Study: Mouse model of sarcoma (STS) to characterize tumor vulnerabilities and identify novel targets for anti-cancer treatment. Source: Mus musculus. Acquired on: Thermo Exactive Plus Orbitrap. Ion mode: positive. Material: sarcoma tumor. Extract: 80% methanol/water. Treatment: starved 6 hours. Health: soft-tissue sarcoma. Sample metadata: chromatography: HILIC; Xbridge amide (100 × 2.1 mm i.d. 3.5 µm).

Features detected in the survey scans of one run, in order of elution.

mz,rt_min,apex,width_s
200.023,7.49,7.0e4,16
399.081,7.49,6.7e4,6
459.102,7.49,6.5e4,5
104.107,7.49,6.4e4,15
147.048,7.49,5.9e4,6
164.074,7.49,4.2e4,5
256.965,7.49,4.2e4,9
174.124,7.49,4.2e4,5
258.997,7.49,4.1e4,6
163.060,7.49,3.8e4,6
129.139,7.49,3.5e4,6
296.145,7.49,2.9e4,12
125.026,7.51,2.4e5,11
249.147,7.51,1.1e5,6
161.030,7.51,7.1e4,10
259.092,7.51,6.0e4,7
783.571,7.51,5.4e4,12
177.007,7.51,5.3e4,12
130.123,7.51,4.4e4,13
159.028,7.51,3.7e4,5
120.102,7.51,3.0e4,11
328.057,7.54,5.0e5,5
102.091,7.54,4.9e5,24
344.032,7.54,3.3e5,5
116.986,7.54,3.2e5,16
223.001,7.54,2.9e5,9
418.157,7.54,2.2e5,7
113.000,7.54,2.0e5,11
277.090,7.54,2.0e5,6
143.036,7.54,1.9e5,19
170.012,7.54,1.6e5,7
125.107,7.54,1.5e5,16
666.132,7.54,1.4e5,5
263.073,7.54,1.4e5,6
281.004,7.54,1.4e5,6
115.087,7.54,1.3e5,9
269.161,7.54,1.2e5,5
786.165,7.54,9.5e4,5
326.066,7.54,9.1e4,6
110.071,7.54,7.1e4,12
293.063,7.54,7.0e4,5
82.014,7.54,5.9e4,13
85.065,7.54,5.8e4,12
124.006,7.54,5.6e4,6
119.019,7.54,4.7e4,9
181.109,7.54,4.4e4,9
278.695,7.54,3.9e4,10
82.065,7.54,3.6e4,11
100.024,7.54,3.5e4,6
284.099,7.54,3.2e4,7
279.101,7.54,3.0e4,5
160.133,7.54,3.0e4,11
103.006,7.54,2.9e4,12
283.149,7.54,2.6e4,12
246.038,7.56,4.4e5,6
229.011,7.56,3.8e5,6
344.091,7.56,3.2e5,5
97.028,7.56,2.5e5,6
269.125,7.56,1.8e5,6
122.081,7.56,1.5e5,7
274.092,7.56,1.5e5,6
122.027,7.56,1.4e5,10
148.097,7.56,1.1e5,8
243.176,7.56,1.0e5,14
246.091,7.56,1.0e5,5
261.145,7.56,1.0e5,16
131.118,7.56,9.7e4,13
142.134,7.56,9.7e4,14
292.103,7.56,9.3e4,6
276.048,7.56,8.0e4,9
160.046,7.56,7.9e4,10
127.050,7.56,7.7e4,10
111.055,7.56,6.8e4,12
349.099,7.56,6.6e4,5
177.033,7.56,6.0e4,6
97.991,7.56,6.0e4,6
246.108,7.56,5.7e4,5
141.066,7.56,5.6e4,9
217.118,7.56,5.5e4,7
245.150,7.56,5.2e4,13
118.082,7.56,5.1e4,9
156.077,7.56,5.0e4,6
154.045,7.56,4.9e4,8
255.108,7.56,4.7e4,5
457.112,7.56,4.2e4,5
73.076,7.56,4.1e4,6
371.316,7.56,3.6e4,13
384.036,7.56,3.3e4,5
378.134,7.56,2.7e4,5
282.279,7.56,2.2e4,13
215.139,7.58,3.7e5,14
188.128,7.58,2.9e5,14
288.065,7.58,2.8e5,6
246.145,7.58,2.6e5,7
256.093,7.58,2.1e5,5
288.075,7.58,2.1e5,13
310.114,7.58,2.0e5,6
247.129,7.58,1.5e5,10
298.097,7.58,1.1e5,10
124.087,7.58,8.8e4,14
582.063,7.58,8.4e4,5
74.060,7.58,7.6e4,21
127.123,7.58,7.6e4,18
239.114,7.58,7.4e4,7
127.032,7.58,6.7e4,5
195.125,7.58,5.9e4,9
258.110,7.58,5.3e4,7
118.091,7.58,5.2e4,10
244.093,7.58,5.0e4,5
811.604,7.58,4.9e4,8
172.097,7.58,4.8e4,11
329.005,7.58,4.7e4,21
326.100,7.58,4.0e4,6
128.082,7.58,3.9e4,10
172.153,7.58,3.7e4,20
112.087,7.58,3.5e4,10
81.034,7.58,3.0e4,7
94.045,7.58,2.8e4,53
95.060,7.58,2.5e4,9
145.076,7.58,2.5e4,14
217.130,7.58,2.4e4,9
333.087,7.60,3.9e5,6
370.052,7.60,3.8e5,6
196.097,7.60,2.8e5,6
74.071,7.60,2.7e5,8
84.044,7.60,2.1e5,6
213.123,7.60,1.8e5,10
270.065,7.60,1.5e5,5
154.017,7.60,1.4e5,5
255.065,7.60,1.3e5,4
565.138,7.60,1.3e5,5
157.061,7.60,1.2e5,10
272.126,7.60,1.1e5,5
180.069,7.60,1.1e5,6
233.113,7.60,9.2e4,7
240.098,7.60,9.1e4,6
349.117,7.60,4.9e4,5
194.103,7.60,4.6e4,6
125.000,7.60,3.9e4,6
266.089,7.60,3.6e4,6
808.583,7.60,3.6e4,10
120.091,7.60,3.4e4,10
190.108,7.60,3.3e4,7
119.083,7.60,3.2e4,11
732.552,7.60,3.0e4,5
192.160,7.60,2.8e4,11
221.020,7.60,2.5e4,13
289.176,7.60,2.4e4,5
695.134,7.62,4.0e5,5
138.055,7.62,4.0e5,6
251.070,7.62,3.3e5,5
227.139,7.62,2.4e5,7
186.076,7.62,2.4e5,6
155.010,7.62,2.3e5,6
100.988,7.62,2.3e5,6
758.569,7.62,2.1e5,10
251.995,7.62,1.6e5,5
146.093,7.62,1.5e5,7
114.055,7.62,1.5e5,11
834.601,7.62,1.4e5,10
735.573,7.62,1.4e5,8
298.036,7.62,1.4e5,5
154.134,7.62,1.2e5,5
255.012,7.62,1.2e5,5
152.047,7.62,1.2e5,14
762.592,7.62,1.2e5,8
75.044,7.62,1.2e5,5
190.048,7.62,1.1e5,5
210.968,7.62,1.1e5,5
80.974,7.62,1.0e5,5
236.017,7.62,1.0e5,5
116.995,7.62,9.8e4,5
87.016,7.62,9.5e4,6
784.585,7.62,8.3e4,10
327.024,7.62,7.8e4,7
228.979,7.62,7.8e4,5
806.569,7.62,6.9e4,10
184.074,7.62,6.4e4,7
177.087,7.62,6.3e4,5
227.103,7.62,6.1e4,5
96.044,7.62,5.8e4,5
327.008,7.62,5.7e4,11
245.161,7.62,5.1e4,5
208.133,7.62,4.6e4,17
222.112,7.62,4.2e4,10
306.243,7.62,4.0e4,16
447.347,7.62,3.0e4,6
152.057,7.62,2.7e4,12
140.011,7.64,4.9e5,6
290.087,7.64,4.6e5,6
252.144,7.64,3.2e5,11
236.149,7.64,2.7e5,9
290.080,7.64,1.9e5,5
174.087,7.64,1.7e5,8
175.108,7.64,1.1e5,6
810.601,7.64,1.0e5,10
188.032,7.64,8.9e4,5
128.071,7.64,8.0e4,10
76.021,7.64,7.5e4,7
152.995,7.64,6.7e4,5
